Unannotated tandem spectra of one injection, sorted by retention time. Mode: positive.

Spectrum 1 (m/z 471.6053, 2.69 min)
136.0604 (100%)
112.0476 (25%)
152.0567 (24%)
216.0904 (22%)
355.8407 (13%)
116.0855 (12%)
181.8351 (12%)
379.6508 (12%)
355.1917 (12%)
333.0519 (11%)
229.1168 (11%)
361.0115 (11%)
135.0252 (10%)
426.0316 (10%)
152.0777 (10%)
160.0712 (10%)
117.9995 (10%)
312.0465 (10%)
401.1962 (10%)
330.0556 (10%)
345.6665 (10%)
183.0649 (9%)

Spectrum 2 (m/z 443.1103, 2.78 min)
152.0558 (100%)
136.0609 (42%)
153.0573 (16%)
216.0871 (16%)
332.0746 (12%)
81.0302 (10%)
129.0999 (9%)
137.0596 (8%)
138.0471 (8%)
62.0508 (7%)
136.9423 (7%)
357.6543 (6%)
84.0813 (6%)
232.0855 (6%)
306.0800 (6%)
127.0485 (6%)
112.0455 (6%)
260.1518 (6%)
356.1447 (6%)
433.5070 (6%)
100.0900 (6%)
168.0631 (5%)

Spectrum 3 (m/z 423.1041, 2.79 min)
112.0471 (100%)
136.0593 (64%)
216.0860 (59%)
81.0317 (25%)
129.0975 (24%)
245.1577 (17%)
127.0460 (17%)
403.1736 (16%)
192.0729 (16%)
186.1276 (16%)
161.0620 (15%)
182.0846 (14%)
189.0830 (14%)
207.0888 (13%)
123.0515 (13%)
262.1531 (13%)
368.9447 (13%)
186.0761 (13%)
162.0516 (13%)
361.1401 (13%)
366.1056 (13%)
343.8581 (12%)

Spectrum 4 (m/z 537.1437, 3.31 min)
205.0157 (100%)
241.0394 (84%)
223.0292 (68%)
371.0802 (51%)
224.0290 (24%)
136.0737 (22%)
389.0891 (21%)
206.0225 (18%)
372.0828 (17%)
339.6653 (13%)
152.0607 (13%)
225.0193 (13%)
216.0954 (12%)
186.1222 (12%)
521.2723 (12%)
205.0444 (11%)
230.1532 (11%)
389.1447 (10%)
386.9753 (10%)
120.0774 (10%)
337.0436 (10%)
230.1743 (9%)

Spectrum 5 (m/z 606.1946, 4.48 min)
417.1108 (100%)
246.0446 (97%)
228.0310 (76%)
264.0522 (41%)
418.1159 (38%)
247.0442 (14%)
229.0345 (11%)
325.9998 (9%)
419.1191 (7%)
264.1199 (6%)
213.0814 (6%)
421.1087 (6%)
121.1383 (6%)
175.0220 (5%)
414.1568 (5%)
380.9649 (5%)
172.8199 (5%)
185.1417 (5%)
330.2139 (5%)
421.0163 (5%)
274.1209 (5%)
315.1746 (5%)

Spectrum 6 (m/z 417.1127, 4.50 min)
246.0426 (100%)
228.0321 (57%)
264.0550 (48%)
247.0451 (23%)
181.0479 (16%)
156.0096 (11%)
244.0012 (11%)
120.0773 (11%)
196.1133 (10%)
229.0290 (10%)
255.0503 (10%)
97.0624 (10%)
240.0984 (9%)
227.0504 (9%)
257.9633 (9%)
414.1961 (9%)
143.0596 (9%)
231.1553 (9%)
149.0168 (8%)
220.0670 (8%)
133.0552 (8%)
302.1110 (8%)

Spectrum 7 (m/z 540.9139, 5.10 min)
354.9462 (100%)
352.9459 (50%)
379.0316 (46%)
381.0315 (46%)
540.9172 (44%)
152.9957 (30%)
202.9519 (23%)
210.0696 (22%)
244.1846 (21%)
350.1828 (17%)
200.9758 (17%)
157.0824 (15%)
121.0290 (15%)
444.9210 (15%)
379.0858 (15%)
274.0210 (15%)
328.9582 (14%)
446.3104 (14%)
358.3012 (14%)
447.9959 (14%)
354.9929 (14%)
475.2106 (14%)

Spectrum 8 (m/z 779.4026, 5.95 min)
303.2302 (100%)
437.1922 (25%)
363.2322 (19%)
142.9384 (16%)
392.2250 (14%)
438.1841 (14%)
304.2294 (14%)
321.2397 (13%)
287.0091 (13%)
417.1588 (12%)
453.1732 (12%)
139.1096 (12%)
400.3687 (12%)
324.2236 (12%)
118.0839 (11%)
221.1211 (11%)
476.8977 (11%)
307.1870 (11%)
161.8442 (11%)
137.0517 (10%)
481.2137 (10%)
303.2662 (10%)

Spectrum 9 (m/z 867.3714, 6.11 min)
453.1670 (100%)
454.1693 (24%)
455.1690 (14%)
437.1923 (14%)
438.2052 (4%)
450.8993 (3%)
338.8011 (3%)
104.0482 (2%)
416.2267 (2%)
462.1414 (2%)
504.8519 (2%)
323.2756 (2%)
456.8408 (2%)
540.5723 (2%)
347.6725 (2%)
705.0052 (2%)
713.0293 (2%)
453.3635 (2%)

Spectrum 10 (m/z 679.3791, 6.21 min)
437.1946 (100%)
438.1956 (54%)
493.2552 (32%)
439.2015 (14%)
515.0334 (13%)
209.1155 (12%)
219.0160 (10%)
437.2947 (10%)
221.1481 (10%)
207.0749 (9%)
265.1262 (9%)
434.1578 (9%)
604.8592 (9%)
333.2268 (9%)
453.1697 (9%)
505.0763 (9%)
472.2693 (8%)
330.0340 (8%)
529.1953 (8%)
436.1441 (8%)
211.1220 (8%)
304.9861 (8%)

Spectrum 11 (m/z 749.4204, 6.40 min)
437.1915 (100%)
335.2143 (47%)
438.1945 (37%)
337.1020 (24%)
184.0717 (23%)
185.0752 (22%)
337.1927 (21%)
605.5422 (17%)
338.1888 (14%)
437.2476 (14%)
194.9987 (13%)
487.0043 (12%)
336.2246 (12%)
332.1118 (11%)
333.2019 (11%)
337.2317 (11%)
245.1485 (11%)
204.0847 (11%)
144.9609 (10%)
332.3088 (10%)
333.1319 (10%)
427.3253 (10%)

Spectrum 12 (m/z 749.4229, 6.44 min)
437.1907 (100%)
184.0721 (33%)
438.1985 (23%)
335.2175 (22%)
339.2493 (15%)
333.2068 (12%)
321.2453 (12%)
337.1421 (10%)
605.5490 (10%)
522.2272 (10%)
185.0796 (10%)
475.9085 (10%)
109.1149 (9%)
606.5570 (9%)
133.0644 (9%)
337.0977 (9%)
547.1646 (9%)
366.1476 (9%)
538.8731 (9%)
604.5356 (9%)
386.2718 (8%)
433.1471 (8%)

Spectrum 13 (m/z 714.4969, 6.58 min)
282.2794 (100%)
300.2861 (17%)
283.2833 (14%)
301.2900 (10%)
252.2753 (10%)
577.5176 (9%)
437.1954 (8%)
135.1156 (7%)
184.0708 (7%)
211.2035 (7%)
435.8161 (7%)
439.2104 (7%)
227.1807 (6%)
285.1436 (6%)
123.1134 (6%)
189.0903 (6%)
279.1602 (6%)
356.2804 (6%)
296.8655 (6%)
189.1258 (6%)
264.2659 (6%)
246.8980 (5%)

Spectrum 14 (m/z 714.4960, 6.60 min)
282.2806 (100%)
577.5120 (32%)
300.2959 (26%)
252.2686 (21%)
283.2818 (21%)
137.0590 (20%)
265.2518 (19%)
437.1934 (19%)
302.2833 (18%)
160.1169 (17%)
299.3403 (16%)
299.2749 (15%)
497.7590 (15%)
575.4960 (14%)
194.1673 (14%)
456.2304 (14%)
207.0264 (14%)
147.0634 (13%)
266.2247 (13%)
429.8118 (13%)
489.1309 (13%)
164.9190 (13%)

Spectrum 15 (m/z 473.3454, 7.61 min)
473.3459 (100%)
301.1483 (7%)
333.2085 (6%)
287.0296 (6%)
353.4007 (5%)
223.2073 (5%)
235.0617 (5%)
302.1391 (5%)
89.1050 (5%)
191.1816 (5%)
436.2310 (5%)
275.1987 (5%)
195.0294 (5%)
208.9383 (5%)
193.0833 (4%)
227.1986 (4%)
107.0834 (4%)
183.1728 (4%)
471.7638 (4%)
322.1584 (4%)
279.1899 (4%)
336.9491 (4%)

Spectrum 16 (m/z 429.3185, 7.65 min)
429.3207 (100%)
324.3261 (12%)
261.1331 (11%)
325.3282 (11%)
297.2769 (8%)
309.2747 (6%)
279.2359 (6%)
271.0523 (6%)
119.0795 (6%)
178.0991 (6%)
190.1218 (6%)
397.1532 (5%)
184.0749 (5%)
310.3444 (5%)
365.2985 (5%)
132.1002 (5%)
186.0787 (5%)
98.0973 (5%)
257.1848 (5%)
352.2053 (5%)
102.0504 (5%)
130.0546 (5%)

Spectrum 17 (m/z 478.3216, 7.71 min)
478.3210 (100%)
434.2660 (17%)
329.2024 (15%)
264.2701 (13%)
184.0723 (12%)
270.1140 (10%)
137.0633 (10%)
405.4439 (10%)
398.4102 (9%)
449.2934 (9%)
365.0187 (8%)
119.0839 (8%)
255.1774 (8%)
162.1225 (8%)
293.1742 (8%)
431.3122 (8%)
317.1718 (8%)
389.3799 (7%)
325.1548 (7%)
345.3268 (7%)
407.2190 (7%)
432.2498 (7%)

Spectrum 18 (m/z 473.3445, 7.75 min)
473.3419 (100%)
134.0799 (15%)
300.2277 (14%)
250.8678 (14%)
330.0986 (13%)
232.1176 (12%)
202.0566 (12%)
313.2017 (11%)
122.0678 (11%)
303.1971 (10%)
463.0909 (10%)
161.0940 (10%)
287.9529 (10%)
310.1556 (10%)
295.1859 (10%)
218.1693 (9%)
296.7076 (9%)
348.2587 (9%)
220.1763 (9%)
347.2578 (9%)
185.0445 (9%)
152.9961 (9%)

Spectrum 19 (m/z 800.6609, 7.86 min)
184.0724 (100%)
602.5885 (16%)
264.2654 (15%)
185.0768 (7%)
620.6026 (6%)
604.5964 (6%)
265.2694 (5%)
782.6452 (5%)
366.1410 (5%)
204.0849 (4%)
606.6101 (4%)
603.5898 (4%)
127.0394 (3%)
560.5039 (3%)
282.2791 (3%)
783.6502 (3%)
334.2433 (3%)
590.5842 (3%)
367.1451 (3%)
333.2447 (3%)
390.2948 (3%)
661.6091 (3%)

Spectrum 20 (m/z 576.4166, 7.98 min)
576.4146 (100%)
184.0738 (15%)
264.2731 (13%)
130.0888 (12%)
327.2370 (12%)
301.1426 (11%)
238.1127 (11%)
292.2050 (11%)
265.1354 (10%)
124.0480 (10%)
250.1629 (10%)
356.2609 (10%)
118.9429 (10%)
291.2350 (10%)
207.1031 (10%)
217.0373 (10%)
303.2245 (10%)
311.2545 (10%)
358.1507 (10%)
275.1982 (9%)
386.3537 (9%)
249.1641 (9%)

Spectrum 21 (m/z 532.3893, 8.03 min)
532.3895 (100%)
205.0854 (28%)
369.3501 (22%)
335.2482 (19%)
462.2866 (18%)
152.0508 (18%)
236.1994 (18%)
161.1317 (18%)
264.2663 (18%)
132.1053 (17%)
86.0964 (17%)
131.0791 (17%)
208.1341 (17%)
203.0919 (16%)
253.1142 (16%)
220.1024 (16%)
291.2303 (16%)
93.0526 (16%)
215.0737 (16%)
321.2439 (16%)
494.2070 (16%)
109.1024 (15%)

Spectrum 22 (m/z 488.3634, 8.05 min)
488.3625 (100%)
305.1535 (12%)
161.8441 (8%)
149.0799 (8%)
388.3881 (8%)
273.8347 (8%)
303.2177 (8%)
175.0957 (7%)
182.0846 (7%)
285.0826 (7%)
360.0266 (7%)
429.2669 (7%)
426.8281 (7%)
371.2046 (6%)
127.1109 (6%)
349.1642 (6%)
445.3379 (6%)
445.2736 (6%)
229.1656 (6%)
137.0842 (6%)
283.2898 (6%)
427.2718 (6%)

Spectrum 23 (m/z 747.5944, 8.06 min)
184.0724 (100%)
605.5482 (34%)
606.5586 (15%)
603.5316 (13%)
185.0788 (11%)
186.0718 (9%)
265.2539 (9%)
604.5342 (8%)
385.2744 (8%)
607.5486 (5%)
86.0928 (5%)
204.0894 (5%)
447.3119 (5%)
607.5817 (5%)
98.9813 (4%)
109.1009 (4%)
606.6062 (4%)
747.5879 (4%)
125.1263 (4%)
608.5082 (4%)
95.0867 (4%)
163.0628 (4%)

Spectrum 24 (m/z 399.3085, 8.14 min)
399.3092 (100%)
296.2979 (21%)
184.0716 (20%)
119.0863 (11%)
143.0335 (11%)
123.0824 (10%)
339.3685 (10%)
105.0340 (10%)
299.3155 (10%)
110.0617 (9%)
122.1029 (9%)
197.9437 (9%)
312.3368 (9%)
96.0779 (9%)
140.0819 (9%)
261.2623 (9%)
177.1666 (9%)
172.1282 (9%)
299.2054 (9%)
87.0509 (8%)
264.2719 (8%)
297.2899 (8%)

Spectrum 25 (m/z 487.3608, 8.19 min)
487.3629 (100%)
339.1013 (16%)
121.0646 (15%)
125.0952 (15%)
291.2307 (15%)
127.0885 (15%)
233.1544 (15%)
271.3209 (14%)
164.9211 (14%)
485.3797 (14%)
419.1791 (13%)
485.3344 (13%)
107.0791 (13%)
115.0812 (13%)
136.0574 (13%)
192.0839 (13%)
264.2849 (13%)
299.9142 (13%)
83.0582 (12%)
383.2538 (12%)
451.1697 (12%)
213.9530 (11%)

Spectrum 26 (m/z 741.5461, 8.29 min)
603.5317 (100%)
184.0703 (55%)
741.5476 (37%)
604.5300 (24%)
683.4918 (23%)
682.4763 (23%)
599.4988 (23%)
559.4940 (19%)
600.5004 (17%)
313.2773 (15%)
421.2816 (14%)
111.1132 (14%)
138.0560 (12%)
558.4807 (12%)
204.0801 (11%)
337.2717 (10%)
439.2872 (10%)
263.2324 (10%)
265.2725 (10%)
93.0661 (9%)
282.2703 (9%)
331.2840 (9%)

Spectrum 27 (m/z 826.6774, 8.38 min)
184.0720 (100%)
264.2683 (23%)
628.6072 (21%)
86.0958 (10%)
186.0758 (8%)
565.5575 (8%)
646.6127 (8%)
616.6005 (7%)
185.0754 (7%)
104.1114 (6%)
823.6561 (6%)
561.5083 (6%)
647.6290 (5%)
173.1028 (5%)
809.6574 (5%)
138.0537 (5%)
466.3142 (5%)
767.5839 (5%)
356.3519 (5%)
435.3062 (5%)
475.3937 (5%)
810.6760 (5%)

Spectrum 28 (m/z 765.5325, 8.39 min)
184.0737 (100%)
627.5359 (20%)
186.0793 (19%)
138.0491 (16%)
628.5466 (14%)
762.5952 (13%)
506.3550 (12%)
578.5299 (12%)
625.5124 (11%)
323.1871 (10%)
485.3531 (10%)
109.0985 (10%)
185.0764 (10%)
339.2940 (9%)
762.5220 (9%)
164.0031 (9%)
455.1059 (9%)
89.0582 (9%)
124.9999 (8%)
105.0730 (8%)
123.0782 (8%)
314.2762 (8%)

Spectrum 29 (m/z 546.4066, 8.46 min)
546.4100 (100%)
140.0655 (30%)
291.2273 (18%)
487.1231 (17%)
243.1577 (16%)
248.1268 (16%)
138.0589 (15%)
164.0901 (15%)
195.0821 (14%)
357.2299 (13%)
142.9480 (13%)
312.1825 (13%)
442.3176 (13%)
132.1283 (12%)
237.1110 (12%)
266.1400 (12%)
293.1745 (12%)
265.1809 (12%)
307.1907 (11%)
263.2326 (11%)
291.1698 (11%)
257.0609 (11%)

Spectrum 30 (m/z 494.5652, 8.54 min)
494.5648 (100%)
133.0834 (6%)
270.3154 (5%)
123.0890 (4%)
492.3487 (3%)
322.3452 (3%)
242.2650 (3%)
139.0228 (3%)
177.1270 (3%)
192.0619 (3%)
433.3498 (3%)
260.1358 (2%)
182.0819 (2%)
491.5022 (2%)
492.3127 (2%)
98.9814 (2%)
103.0691 (2%)
284.1336 (2%)
125.0908 (2%)
485.7943 (2%)
304.3055 (2%)
311.3223 (2%)

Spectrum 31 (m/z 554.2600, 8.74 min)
554.2607 (100%)
134.0630 (36%)
273.1459 (36%)
171.1076 (35%)
201.1113 (34%)
229.1924 (34%)
143.1097 (33%)
225.0493 (32%)
315.2104 (32%)
519.2915 (32%)
97.0998 (31%)
138.0543 (31%)
419.1744 (31%)
188.0883 (30%)
125.0665 (29%)
184.0725 (29%)
329.2074 (29%)
405.2724 (29%)
241.1564 (29%)
384.2628 (28%)
538.2833 (28%)
220.1765 (27%)

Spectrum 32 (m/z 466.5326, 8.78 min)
466.5353 (100%)
325.2339 (7%)
214.2498 (7%)
179.1514 (7%)
248.0705 (6%)
329.1027 (6%)
133.1035 (6%)
190.0974 (6%)
260.1937 (6%)
329.9615 (6%)
265.9131 (6%)
236.1753 (5%)
345.7889 (5%)
184.0751 (5%)
130.0776 (5%)
434.4474 (5%)
193.1573 (5%)
296.3244 (5%)
242.2843 (5%)
286.3093 (5%)
307.0305 (5%)
317.2747 (5%)

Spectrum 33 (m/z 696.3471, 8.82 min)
184.0721 (100%)
659.2849 (84%)
637.3072 (50%)
581.2413 (43%)
552.5371 (37%)
582.2488 (20%)
185.0775 (18%)
525.1836 (17%)
553.5428 (15%)
677.3010 (14%)
311.2929 (13%)
210.1584 (12%)
104.1052 (12%)
141.1263 (12%)
284.2916 (12%)
272.2094 (12%)
325.1841 (12%)
526.1791 (11%)
135.0832 (11%)
252.2585 (11%)
355.0508 (11%)
507.2229 (11%)

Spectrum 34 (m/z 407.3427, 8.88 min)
407.3400 (100%)
182.0862 (10%)
264.2653 (9%)
107.0790 (8%)
97.1054 (8%)
405.2962 (8%)
122.1160 (8%)
187.0044 (8%)
85.0996 (8%)
209.0786 (8%)
101.0688 (7%)
95.0827 (7%)
183.0885 (7%)
113.0915 (7%)
184.0718 (7%)
231.1552 (7%)
120.0881 (7%)
147.1083 (7%)
124.9993 (6%)
240.2645 (6%)
91.0519 (6%)
265.1902 (6%)

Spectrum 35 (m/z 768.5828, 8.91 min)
184.0732 (100%)
627.5352 (23%)
494.5631 (15%)
631.5532 (14%)
768.5930 (14%)
766.5940 (12%)
391.2810 (11%)
628.5302 (11%)
625.5229 (10%)
629.5421 (10%)
626.5251 (10%)
725.5698 (9%)
437.1488 (8%)
561.4479 (7%)
260.7840 (7%)
265.1259 (6%)
157.1024 (6%)
164.0066 (6%)
211.9689 (6%)
328.9152 (6%)
704.4095 (6%)
483.5190 (6%)

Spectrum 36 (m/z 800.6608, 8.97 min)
184.0731 (100%)
264.2689 (28%)
603.5938 (15%)
602.5881 (13%)
620.6003 (13%)
604.6032 (11%)
621.5994 (10%)
283.9995 (10%)
782.6496 (9%)
590.5895 (9%)
252.2680 (8%)
265.2717 (7%)
282.2789 (6%)
185.0743 (5%)
356.3539 (5%)
91.0370 (4%)
622.6064 (4%)
591.5922 (4%)
124.9979 (3%)
783.6445 (3%)
782.7464 (3%)
253.2701 (3%)

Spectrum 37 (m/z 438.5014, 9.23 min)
438.5053 (100%)
95.0873 (13%)
156.1377 (11%)
97.0624 (11%)
222.0619 (11%)
319.2991 (10%)
289.2932 (10%)
189.1226 (10%)
161.1292 (9%)
220.0876 (9%)
275.2311 (9%)
350.1787 (9%)
149.1308 (9%)
252.1158 (9%)
277.2530 (9%)
147.1204 (9%)
326.2954 (9%)
393.0715 (9%)
185.0740 (8%)
133.0712 (8%)
215.2574 (8%)
255.1073 (8%)

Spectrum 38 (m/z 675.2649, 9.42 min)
675.2635 (100%)
407.1420 (59%)
655.2809 (25%)
408.1432 (14%)
184.0728 (14%)
599.2132 (12%)
672.6198 (11%)
537.4534 (9%)
542.1595 (9%)
543.1501 (8%)
379.3145 (8%)
135.1155 (8%)
273.8549 (8%)
541.4100 (8%)
157.1897 (8%)
598.2258 (8%)
673.6284 (8%)
559.7303 (7%)
304.2539 (7%)
385.1244 (7%)
564.2400 (7%)
373.2722 (7%)

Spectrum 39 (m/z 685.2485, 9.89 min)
685.2480 (100%)
645.3132 (25%)
643.2919 (25%)
644.2988 (14%)
271.2460 (7%)
543.4379 (7%)
375.3221 (6%)
178.1154 (6%)
661.2921 (6%)
81.0702 (6%)
147.1183 (6%)
646.3193 (6%)
445.2911 (6%)
285.2442 (5%)
383.2037 (5%)
524.4001 (5%)
319.3034 (5%)
255.1587 (5%)
216.0869 (5%)
161.1346 (5%)
301.1000 (5%)
351.0691 (5%)

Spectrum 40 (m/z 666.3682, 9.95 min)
621.3095 (100%)
622.3135 (45%)
509.1842 (38%)
279.1131 (25%)
565.2468 (25%)
335.1775 (23%)
510.1914 (19%)
271.2068 (18%)
453.1200 (16%)
623.3112 (13%)
223.0497 (11%)
566.2501 (10%)
567.2502 (8%)
215.1428 (8%)
433.1523 (7%)
511.1864 (7%)
159.0818 (6%)
224.0567 (6%)
624.3202 (6%)
280.1171 (5%)
282.2737 (5%)
662.7496 (5%)

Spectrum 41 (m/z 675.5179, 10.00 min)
675.5167 (100%)
537.4865 (35%)
536.5008 (33%)
538.4931 (32%)
97.0998 (23%)
672.6209 (21%)
673.4460 (20%)
184.0704 (18%)
538.5240 (17%)
325.2734 (16%)
225.2222 (15%)
633.5356 (15%)
299.2642 (15%)
293.3057 (13%)
83.0854 (12%)
347.2987 (12%)
229.1923 (12%)
292.3016 (12%)
152.0755 (11%)
153.1708 (11%)
536.6010 (11%)
264.2758 (11%)

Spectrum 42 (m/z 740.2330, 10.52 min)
699.2076 (100%)
184.0712 (61%)
701.2088 (61%)
700.2151 (40%)
702.2126 (32%)
603.5341 (27%)
737.5704 (25%)
736.5743 (19%)
185.0778 (13%)
186.0761 (12%)
551.4800 (11%)
601.5236 (10%)
95.0868 (8%)
699.2934 (7%)
378.2838 (7%)
703.2317 (7%)
599.5000 (6%)
283.2632 (6%)
310.2816 (6%)
601.6215 (6%)
184.0184 (6%)
453.1395 (5%)

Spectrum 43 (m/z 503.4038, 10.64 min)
501.5169 (100%)
501.3378 (66%)
93.0661 (54%)
200.1763 (52%)
88.0778 (49%)
135.0784 (49%)
501.4570 (46%)
501.4259 (45%)
256.2657 (42%)
109.1025 (40%)
249.1768 (40%)
240.2279 (39%)
270.3265 (39%)
287.2146 (39%)
358.0380 (39%)
459.3740 (38%)
293.2833 (38%)
462.3981 (38%)
366.3645 (37%)
485.4684 (36%)
500.4046 (36%)
102.0927 (35%)

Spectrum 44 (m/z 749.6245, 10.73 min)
184.0723 (100%)
361.2755 (20%)
605.5464 (11%)
606.5499 (11%)
392.2945 (10%)
611.5383 (10%)
185.0798 (9%)
387.2926 (8%)
131.0838 (6%)
604.5421 (6%)
577.5047 (5%)
749.6215 (5%)
388.2946 (5%)
114.1406 (5%)
330.2721 (5%)
91.0502 (5%)
609.5275 (5%)
605.6765 (5%)
183.8109 (4%)
282.2873 (4%)
155.0107 (4%)
364.2676 (4%)

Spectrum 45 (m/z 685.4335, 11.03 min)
685.4327 (100%)
112.1189 (14%)
150.0983 (13%)
683.4262 (13%)
682.5974 (12%)
457.3881 (11%)
207.2085 (11%)
217.2243 (11%)
225.1320 (11%)
176.0884 (10%)
248.1694 (10%)
347.2420 (10%)
401.3826 (10%)
431.3813 (10%)
283.1688 (9%)
175.1006 (9%)
335.1696 (9%)
279.2786 (9%)
263.2322 (9%)
433.2660 (8%)
589.5021 (8%)
184.0745 (8%)

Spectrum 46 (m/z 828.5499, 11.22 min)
184.0709 (100%)
166.0976 (52%)
165.1112 (42%)
109.0755 (18%)
167.0955 (16%)
607.3983 (14%)
826.6506 (14%)
168.1147 (13%)
163.1208 (12%)
177.1164 (11%)
810.6520 (11%)
107.0586 (11%)
164.0764 (11%)
283.2967 (11%)
495.3483 (10%)
167.1165 (10%)
123.0956 (10%)
549.5013 (10%)
663.4704 (10%)
162.0999 (9%)
428.1847 (9%)
227.1989 (9%)

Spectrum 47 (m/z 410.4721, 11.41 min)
410.4732 (100%)
214.2526 (30%)
106.0695 (23%)
184.0696 (23%)
201.1788 (17%)
77.0370 (16%)
408.2950 (15%)
224.2447 (15%)
143.0930 (15%)
163.0858 (14%)
165.1134 (14%)
130.1591 (14%)
322.1724 (14%)
82.0665 (14%)
109.0610 (13%)
185.0851 (13%)
142.0249 (13%)
301.2515 (13%)
227.1385 (13%)
177.1317 (12%)
295.3225 (12%)
264.2688 (12%)

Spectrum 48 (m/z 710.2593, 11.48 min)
667.2365 (100%)
708.2673 (61%)
669.2393 (56%)
668.2423 (39%)
710.2646 (38%)
670.2426 (21%)
184.0748 (11%)
663.4548 (11%)
707.4797 (10%)
665.4617 (8%)
664.4496 (8%)
708.5013 (8%)
607.3925 (7%)
708.3957 (7%)
655.5937 (6%)
687.2459 (6%)
490.2914 (6%)
671.2222 (6%)
707.4286 (6%)
565.5578 (6%)
686.2442 (5%)
441.1644 (5%)

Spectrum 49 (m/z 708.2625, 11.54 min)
667.2323 (100%)
663.4563 (46%)
184.0722 (39%)
708.2645 (38%)
669.2397 (36%)
706.4672 (33%)
664.4598 (30%)
668.2420 (23%)
706.5492 (20%)
706.6324 (18%)
706.6843 (17%)
546.5319 (17%)
564.5176 (17%)
210.1147 (16%)
366.2652 (16%)
607.3901 (16%)
668.2835 (16%)
160.0711 (16%)
565.5586 (16%)
186.0787 (15%)
685.2616 (15%)
670.2433 (15%)

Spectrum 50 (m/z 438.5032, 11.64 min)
438.5045 (100%)
111.9089 (17%)
124.0851 (14%)
243.1731 (14%)
111.0798 (13%)
272.1501 (13%)
123.1155 (12%)
190.1631 (12%)
100.0742 (12%)
321.2491 (12%)
351.2998 (12%)
436.6627 (12%)
149.1346 (12%)
243.2785 (11%)
161.1309 (11%)
235.2170 (11%)
418.3251 (11%)
381.1516 (11%)
132.0963 (11%)
436.2183 (11%)
423.4267 (10%)
95.0790 (10%)

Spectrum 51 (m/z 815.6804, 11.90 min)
184.0719 (100%)
264.2687 (20%)
370.3682 (18%)
616.6006 (15%)
617.5941 (14%)
638.6026 (12%)
282.2785 (10%)
618.6161 (10%)
266.2761 (9%)
813.5930 (9%)
634.6132 (9%)
635.6270 (9%)
185.0752 (8%)
619.6277 (7%)
252.2663 (7%)
505.1689 (7%)
604.6047 (7%)
797.6866 (6%)
796.6636 (6%)
319.2282 (6%)
359.0389 (6%)
390.2667 (6%)

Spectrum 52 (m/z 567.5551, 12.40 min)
264.2690 (100%)
282.2798 (31%)
252.2669 (20%)
265.2740 (18%)
281.3029 (10%)
284.2918 (10%)
282.3122 (8%)
530.5355 (8%)
427.3339 (8%)
86.0578 (7%)
552.5266 (7%)
107.0895 (7%)
251.1766 (7%)
132.1055 (7%)
549.5582 (7%)
223.1359 (6%)
124.0858 (6%)
329.3336 (6%)
93.0681 (6%)
179.1115 (6%)
211.2114 (6%)
254.2544 (6%)

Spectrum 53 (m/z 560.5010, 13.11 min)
560.5038 (100%)
436.2891 (13%)
167.0906 (10%)
133.0898 (10%)
135.0798 (9%)
191.1128 (9%)
271.2623 (9%)
385.2648 (9%)
557.4819 (8%)
97.1037 (8%)
169.0156 (8%)
101.0690 (8%)
316.3054 (8%)
398.0298 (8%)
206.1176 (8%)
556.5710 (8%)
437.3859 (8%)
333.3209 (7%)
523.5672 (7%)
558.7525 (7%)
301.1447 (7%)
447.2856 (7%)

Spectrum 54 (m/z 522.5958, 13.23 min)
522.5965 (100%)
264.2714 (11%)
184.0714 (8%)
480.5159 (7%)
265.2721 (6%)
129.0139 (5%)
265.2478 (4%)
283.2841 (4%)
86.0558 (4%)
250.1659 (3%)
252.2720 (3%)
473.3833 (3%)
475.3878 (3%)
190.1436 (3%)
266.2758 (3%)
282.3235 (3%)
83.0798 (3%)
282.2760 (3%)
481.5188 (3%)
499.3418 (3%)
101.0688 (3%)
190.1025 (3%)

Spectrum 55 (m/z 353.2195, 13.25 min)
230.1394 (100%)
148.0862 (55%)
124.0845 (28%)
172.0868 (27%)
121.9264 (10%)
351.2805 (10%)
264.2702 (9%)
213.1111 (9%)
107.0572 (8%)
270.0582 (8%)
150.0644 (8%)
226.1296 (8%)
293.1807 (8%)
101.0697 (8%)
216.0776 (8%)
232.1263 (8%)
255.1380 (8%)
254.1398 (8%)
166.1127 (8%)
233.1450 (8%)
225.1502 (7%)
170.0764 (7%)

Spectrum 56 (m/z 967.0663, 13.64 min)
922.0139 (100%)
923.0106 (18%)
248.8943 (11%)
786.0405 (10%)
376.7361 (10%)
923.9947 (10%)
834.0850 (9%)
321.0884 (9%)
795.7003 (9%)
704.6674 (8%)
799.2479 (8%)
921.0142 (8%)
860.0255 (8%)
376.9252 (8%)
263.2807 (7%)
279.0400 (7%)
737.3739 (7%)
193.0272 (7%)
300.2240 (7%)
785.7897 (7%)
752.7778 (6%)
348.9227 (6%)

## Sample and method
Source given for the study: Pseudomonas aeruginosa group
Acquired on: maXis
Study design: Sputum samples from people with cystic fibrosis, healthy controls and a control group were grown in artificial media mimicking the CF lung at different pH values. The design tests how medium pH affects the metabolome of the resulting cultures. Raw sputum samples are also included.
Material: sputum culture in artificial CF medium
Health: cystic fibrosis
Setting: pH 6
Study: WinCF pH Experiments
Repository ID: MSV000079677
